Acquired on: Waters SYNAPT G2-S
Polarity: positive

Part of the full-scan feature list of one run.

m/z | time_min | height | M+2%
356.181 | 7.90 | 1.9e3 | -
361.086 | 7.90 | 1.6e3 | -
686.198 | 7.90 | 1.3e3 | -
290.134 | 7.90 | 1.2e3 | -
187.107 | 7.90 | 6.7e2 | -
365.106 | 7.90 | 5.4e2 | -
344.167 | 7.90 | 5.0e2 | -
238.069 | 7.91 | 1.5e3 | -
260.149 | 7.91 | 1.4e3 | -
304.138 | 7.91 | 1.2e3 | -
242.015 | 7.91 | 1.1e3 | -
198.076 | 7.91 | 9.0e2 | -
317.168 | 7.91 | 7.8e2 | -
252.021 | 7.91 | 7.3e2 | -
368.060 | 7.91 | 5.6e2 | -
576.169 | 7.91 | 5.6e2 | -
141.054 | 7.91 | 5.4e2 | -
180.086 | 7.91 | 5.1e2 | -
194.081 | 7.91 | 4.7e2 | -
183.113 | 7.91 | 4.7e2 | -
327.095 | 7.93 | 2.1e3 | -
311.121 | 7.93 | 1.7e3 | -
184.097 | 7.93 | 1.4e3 | -
333.166 | 7.93 | 8.9e2 | -
207.065 | 7.93 | 8.8e2 | -
292.159 | 7.93 | 5.3e2 | -
496.164 | 7.95 | 2.2e3 | -
511.249 | 7.95 | 1.3e3 | -
268.079 | 7.95 | 8.9e2 | -
517.092 | 7.95 | 7.4e2 | -
272.125 | 7.95 | 7.2e2 | -
351.174 | 7.95 | 7.0e2 | -
501.121 | 7.95 | 6.6e2 | -
238.037 | 7.95 | 6.5e2 | -
346.185 | 7.95 | 5.2e2 | -
152.107 | 7.95 | 5.1e2 | -
302.159 | 7.96 | 2.3e3 | -
230.102 | 7.96 | 2.1e3 | -
315.082 | 7.96 | 6.7e2 | -
279.094 | 7.96 | 6.6e2 | -
